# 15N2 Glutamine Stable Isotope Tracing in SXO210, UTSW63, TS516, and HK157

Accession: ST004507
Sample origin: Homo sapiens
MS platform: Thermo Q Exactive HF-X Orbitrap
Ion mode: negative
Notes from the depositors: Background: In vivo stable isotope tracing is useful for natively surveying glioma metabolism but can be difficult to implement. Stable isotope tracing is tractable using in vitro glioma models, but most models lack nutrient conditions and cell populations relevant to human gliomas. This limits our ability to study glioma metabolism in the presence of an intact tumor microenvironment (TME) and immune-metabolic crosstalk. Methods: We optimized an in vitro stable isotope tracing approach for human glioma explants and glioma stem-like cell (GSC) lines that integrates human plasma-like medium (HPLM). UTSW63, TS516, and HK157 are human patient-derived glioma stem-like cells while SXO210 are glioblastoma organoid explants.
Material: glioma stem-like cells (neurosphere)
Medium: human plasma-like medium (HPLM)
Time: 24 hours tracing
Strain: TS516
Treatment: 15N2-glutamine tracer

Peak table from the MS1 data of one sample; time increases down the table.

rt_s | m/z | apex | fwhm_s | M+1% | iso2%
927 | 124.051 | 1.2e5 | 9 | - | -
927 | 114.019 | 1.2e5 | 9 | - | -
927 | 125.035 | 1.2e5 | 9 | - | -
927 | 165.058 | 1.2e5 | 10 | - | -
927 | 167.020 | 1.1e5 | 17 | - | -
927 | 97.041 | 1.1e5 | 10 | - | -
927 | 74.025 | 1.0e5 | 9 | - | -
927 | 164.065 | 9.9e4 | 19 | - | -
927 | 113.035 | 9.2e4 | 9 | - | -
927 | 120.056 | 8.9e4 | 9 | - | -
927 | 123.020 | 8.2e4 | 7 | - | -
927 | 85.004 | 7.9e4 | 9 | - | -
927 | 137.035 | 7.7e4 | 7 | - | -
927 | 173.957 | 7.7e4 | 7 | - | -
927 | 110.036 | 7.0e4 | 9 | - | -
927 | 145.052 | 6.8e4 | 8 | - | -
927 | 150.067 | 6.2e4 | 8 | - | -
927 | 140.046 | 6.1e4 | 8 | - | -
927 | 156.998 | 4.5e4 | 14 | - | -
927 | 115.051 | 4.1e4 | 7 | - | -
928 | 169.029 | 7.9e5 | 5 | - | -
928 | 168.994 | 2.9e5 | 9 | - | -
928 | 165.040 | 2.8e5 | 10 | - | -
928 | 384.990 | 2.2e5 | 34 | - | -
928 | 168.979 | 1.1e5 | 8 | - | -
928 | 168.998 | 1.0e5 | 10 | - | -
928 | 385.010 | 9.1e4 | 12 | - | -
928 | 384.942 | 8.3e4 | 8 | - | -
928 | 212.075 | 7.5e4 | 10 | - | -
928 | 96.985 | 5.9e4 | 9 | - | -
928 | 130.041 | 5.5e4 | 8 | - | -
928 | 175.062 | 4.5e4 | 8 | - | -
928 | 126.019 | 4.3e4 | 12 | - | -
928 | 101.042 | 3.8e4 | 17 | - | -
928 | 122.024 | 3.7e4 | 10 | - | -
929 | 182.964 | 2.6e5 | 16 | - | -
929 | 112.999 | 9.8e4 | 10 | - | -
929 | 129.092 | 9.7e4 | 9 | - | -
929 | 136.051 | 9.0e4 | 8 | - | -
929 | 72.993 | 7.4e4 | 13 | - | -
929 | 102.019 | 6.4e4 | 13 | - | -
929 | 134.973 | 5.8e4 | 16 | - | -
929 | 199.170 | 5.4e4 | 7 | - | -
929 | 227.201 | 5.4e4 | 10 | - | -
929 | 134.047 | 4.4e4 | 12 | - | -
929 | 136.943 | 4.2e4 | 12 | - | -
929 | 143.071 | 4.0e4 | 15 | - | -
929 | 157.087 | 4.0e4 | 9 | - | -
929 | 85.029 | 3.9e4 | 10 | - | -
930 | 126.017 | 7.2e5 | 17 | - | -
930 | 115.076 | 3.6e5 | 10 | - | -
930 | 156.991 | 2.3e5 | 9 | - | -
930 | 128.035 | 2.3e5 | 9 | - | -
930 | 157.123 | 1.7e5 | 12 | - | -
930 | 88.004 | 1.4e5 | 14 | - | -
930 | 215.032 | 1.3e5 | 8 | - | -
930 | 134.036 | 1.2e5 | 8 | - | -
930 | 89.024 | 1.1e5 | 10 | - | -
930 | 117.019 | 9.2e4 | 8 | - | -
930 | 128.010 | 7.6e4 | 12 | - | -
930 | 116.035 | 6.7e4 | 9 | - | -
930 | 244.982 | 6.6e4 | 10 | - | -
930 | 96.960 | 5.9e4 | 8 | - | -
930 | 408.899 | 5.6e4 | 9 | - | -
930 | 139.051 | 5.6e4 | 8 | - | -
930 | 111.008 | 5.3e4 | 8 | - | -
930 | 89.044 | 5.0e4 | 9 | - | -
930 | 72.009 | 4.8e4 | 9 | - | -
930 | 155.004 | 4.8e4 | 7 | - | -
930 | 144.975 | 4.6e4 | 10 | - | -
930 | 129.019 | 4.5e4 | 14 | - | -
930 | 196.970 | 4.1e4 | 7 | - | -
930 | 72.970 | 3.7e4 | 9 | - | -
930 | 84.028 | 3.5e4 | 8 | - | -
